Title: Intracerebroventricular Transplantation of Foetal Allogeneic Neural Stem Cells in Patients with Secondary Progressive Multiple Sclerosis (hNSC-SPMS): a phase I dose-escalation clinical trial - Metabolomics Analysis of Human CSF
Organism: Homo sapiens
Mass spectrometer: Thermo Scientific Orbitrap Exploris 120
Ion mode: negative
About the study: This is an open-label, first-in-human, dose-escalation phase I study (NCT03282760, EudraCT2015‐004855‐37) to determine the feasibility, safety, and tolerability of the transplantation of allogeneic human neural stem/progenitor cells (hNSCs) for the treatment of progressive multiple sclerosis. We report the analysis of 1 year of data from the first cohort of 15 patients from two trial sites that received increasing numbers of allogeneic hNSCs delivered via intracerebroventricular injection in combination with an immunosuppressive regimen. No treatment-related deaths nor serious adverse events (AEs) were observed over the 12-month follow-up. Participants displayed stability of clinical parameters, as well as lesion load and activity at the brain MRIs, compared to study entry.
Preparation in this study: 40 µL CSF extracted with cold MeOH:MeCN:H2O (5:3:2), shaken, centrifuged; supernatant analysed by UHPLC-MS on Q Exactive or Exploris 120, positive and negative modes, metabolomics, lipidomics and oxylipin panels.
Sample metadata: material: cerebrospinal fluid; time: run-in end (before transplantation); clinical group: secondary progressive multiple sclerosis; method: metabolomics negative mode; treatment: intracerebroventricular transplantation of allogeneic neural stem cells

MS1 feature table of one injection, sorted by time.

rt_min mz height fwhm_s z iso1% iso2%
0.76 840.892 2.2e5 5 - - -
0.76 792.902 2.1e5 2 - - -
0.76 369.980 2.0e5 6 - - -
0.76 815.943 1.9e5 2 - - -
0.76 764.919 1.9e5 5 - - -
0.76 731.904 1.9e5 4 - - -
0.76 712.911 1.9e5 2 - - -
0.76 490.955 1.9e5 3 - - -
0.76 653.447 1.7e5 4 - - -
0.76 626.442 1.6e5 3 - - -
0.76 580.945 1.4e5 2 - - -
0.77 652.945 4.9e5 5 - - -
0.77 618.951 4.2e5 5 - - -
0.77 707.943 3.9e5 5 - - -
0.77 576.952 3.8e5 7 - - -
0.77 247.985 3.4e5 7 - - -
0.77 738.913 3.0e5 5 - - -
0.77 908.918 2.7e5 5 - - -
0.77 618.933 2.6e5 1 - - -
0.77 681.936 2.6e5 3 - - -
0.77 510.980 2.1e5 7 - - -
0.77 774.942 2.1e5 3 - - -
0.77 828.904 1.8e5 2 - - -
0.77 861.918 1.7e5 2 - - -
0.77 546.474 1.5e5 3 - - -
0.77 760.885 1.4e5 2 - - -
0.77 442.993 4.9e5 6 - - -
0.77 164.978 2.8e5 10 - - -
0.77 479.978 2.7e5 7 - - -
0.77 607.949 2.5e5 5 - - -
0.77 580.905 2.2e5 6 - - -
0.77 653.924 1.8e5 4 - - -
0.78 548.957 3.8e5 6 - - -
0.78 659.952 3.6e5 5 - - -
0.78 651.937 3.5e5 5 - - -
0.78 563.934 3.2e5 5 - - -
0.78 536.948 2.8e5 5 - - -
0.78 753.936 2.5e5 3 - - -
0.78 589.930 1.5e5 2 - - -
0.78 436.964 1.1e6 7 - - -
0.78 704.919 6.9e5 5 - - -
0.78 622.916 5.5e5 6 - - -
0.78 624.932 5.0e5 6 - - -
0.78 556.944 4.9e5 6 - - -
0.78 575.997 4.8e5 6 - - -
0.78 644.928 4.1e5 5 - - -
0.78 577.950 3.9e5 5 - - -
0.78 692.938 3.5e5 5 - - -
0.78 509.944 3.1e5 4 - - -
0.78 657.917 3.0e5 4 - - -
0.78 100.010 2.8e5 6 - - -
0.78 676.906 2.7e5 4 - - -
0.78 329.988 2.6e5 6 - - -
0.78 693.918 2.0e5 5 - - -
0.78 649.901 1.9e5 2 - - -
0.78 689.952 1.6e5 3 - - -
0.78 566.471 1.3e5 1 - - -
0.78 678.882 1.2e5 3 - - -
0.79 690.903 4.7e5 6 - - -
0.79 156.991 4.5e5 8 - - -
0.79 623.923 3.7e5 4 - - -
0.79 812.899 3.1e5 5 - - -
0.79 630.931 2.8e5 4 - - -
0.79 614.928 2.8e5 5 - - -
0.79 758.909 2.7e5 4 - - -
0.79 672.971 2.5e5 8 - - -
0.79 696.932 2.4e5 5 - - -
0.79 700.954 2.3e5 5 - - -
0.79 717.907 2.2e5 4 - - -
0.79 615.908 2.2e5 4 - - -
0.79 599.457 2.2e5 4 - - -
0.79 521.924 1.9e5 5 - - -
0.79 758.890 1.7e5 2 - - -
0.79 575.914 1.7e5 3 - - -
0.79 714.865 1.6e5 4 - - -
0.79 765.918 1.6e5 2 - - -
0.79 716.899 1.6e5 1 - - -
0.79 130.944 1.5e5 3 - - -
0.79 516.952 1.0e6 6 - - -
0.79 584.939 1.0e6 6 - - -
0.79 570.941 4.4e5 5 - - -
0.79 182.013 3.6e5 7 - - -
0.79 604.935 3.6e5 5 - - -
0.79 719.924 3.3e5 5 - - -
0.79 619.930 2.8e5 2 - - -
0.79 656.910 2.7e5 4 - - -
0.79 950.928 2.5e5 5 - - -
0.79 616.944 2.3e5 7 - - -
0.79 796.868 2.2e5 5 - - -
0.79 682.916 2.0e5 6 - - -
0.79 686.433 2.0e5 3 - - -
0.79 599.934 1.7e5 3 - - -
0.79 635.904 1.6e5 4 - - -
0.79 490.936 1.5e5 4 - - -
0.79 632.949 6.0e5 5 - - -
0.79 590.968 5.4e5 5 - - -
0.79 854.910 4.4e5 6 - - -
0.79 610.935 3.8e5 4 - - -
0.79 730.896 3.1e5 5 - - -
0.79 668.958 3.1e5 7 - - -
0.79 678.923 3.0e5 5 - - -
0.79 528.932 2.6e5 2 - - -
0.79 227.101 2.4e5 5 - - -
0.79 779.914 2.3e5 5 - - -
0.79 712.935 2.2e5 4 - - -
0.79 555.918 2.2e5 2 - - -
0.79 596.920 2.0e5 5 - - -
0.79 663.917 1.9e5 4 - - -
0.79 820.916 1.8e5 1 - - -
0.79 709.891 1.6e5 2 - - -
0.79 650.910 1.5e5 2 - - -
0.80 772.906 5.2e5 6 - - -
0.80 508.965 5.2e5 5 - - -
0.80 542.929 3.5e5 3 - - -
0.80 570.924 2.5e5 6 - - -
0.80 562.925 2.1e5 5 - - -
0.80 743.886 1.3e5 3 - - -
0.80 631.911 1.2e5 2 - - -
0.80 466.954 3.2e5 5 - - -
0.80 646.877 2.3e5 5 - - -
0.80 600.913 2.1e5 2 - - -
0.80 768.873 1.9e5 4 - - -
0.80 592.926 1.6e5 2 - - -
0.80 480.933 1.5e5 2 - - -
0.81 344.958 4.6e5 6 - - -
0.81 534.941 2.9e5 6 - - -
0.81 412.946 2.7e5 7 - - -
0.81 532.926 2.2e5 3 - - -
0.81 196.983 1.3e5 2 - - -
0.81 398.930 1.2e5 1 - - -
0.81 354.961 9.6e5 7 - - -
0.81 434.949 8.1e5 6 1 8 -
0.81 502.936 5.5e5 6 - - -
0.81 474.941 4.3e5 5 - - -
0.81 540.913 4.1e5 2 1 31 -
0.81 608.900 3.5e5 5 - - -
0.81 384.951 2.7e5 2 - - -
0.81 488.920 2.4e5 3 - - -
0.81 686.870 2.4e5 4 - - -
0.81 604.867 2.3e5 3 - - -
0.81 330.943 2.3e5 6 - - -
0.81 370.935 2.0e5 4 - - -
0.81 94.981 1.8e5 6 - - -
0.81 450.923 1.6e5 2 - - -
0.81 518.910 1.6e5 2 - - -
0.81 596.879 1.4e5 2 - - -
0.81 558.902 1.4e5 1 - - -
0.81 638.889 1.2e5 1 - - -
0.81 173.009 1.2e5 1 - - -
0.81 542.871 1.0e5 2 - - -
0.81 574.819 8.5e4 2 - - -
0.81 738.826 8.3e4 1 - - -
0.81 176.984 7.6e4 3 - - -
0.81 438.923 6.4e4 1 - - -
0.82 420.933 5.5e5 3 - - -
0.82 300.953 4.5e5 8 - - -
0.82 262.955 4.4e5 6 - - -
0.82 215.033 3.9e5 2 - - -
0.82 422.949 3.5e5 8 - - -
0.82 564.874 3.1e5 2 - - -
0.82 526.897 3.0e5 2 - - -
0.82 302.948 3.0e5 3 - - -
0.82 340.945 2.8e5 3 - - -
0.82 248.939 2.5e5 3 - - -
0.82 550.858 2.0e5 2 - - -
0.82 670.838 2.0e5 2 - - -
0.82 632.861 1.9e5 1 - - -
0.82 142.975 1.8e5 9 - - -
0.82 490.915 1.8e5 2 - - -
0.82 566.890 1.8e5 4 - - -
0.82 104.954 1.5e5 3 - - -
0.82 324.914 1.5e5 3 - - -
0.82 590.851 1.3e5 1 - - -
0.82 556.887 1.3e5 2 - - -
0.82 734.793 1.3e5 2 - - -
0.82 710.831 1.2e5 1 - - -
0.82 113.024 1.1e5 13 - - -
0.82 776.802 1.0e5 1 - - -
0.82 128.981 9.7e4 2 - - -
0.82 594.884 9.6e4 2 - - -
0.82 208.986 9.3e4 1 - - -
0.82 672.855 7.3e4 1 - - -
0.82 552.874 6.9e4 1 - - -
0.82 426.935 5.9e4 2 - - -
0.82 352.945 1.1e6 3 1 6 -
0.82 272.958 1.0e6 3 1 5 -
0.82 338.930 6.4e5 3 - - -
0.82 392.938 6.1e5 3 1 9 -
0.82 182.989 5.5e5 9 - - -
0.82 458.910 4.7e5 3 - - -
0.82 460.925 4.6e5 2 - - -
0.82 498.902 3.8e5 2 - - -
0.82 218.950 3.6e5 9 - - -
0.82 588.835 2.6e5 2 - - -
0.82 444.894 2.6e5 2 - - -
0.82 612.796 2.6e5 2 - - -
0.82 522.864 2.6e5 2 - - -
0.82 173.104 2.4e5 4 - - -
0.82 484.887 2.4e5 2 - - -
0.82 368.919 2.3e5 3 - - -
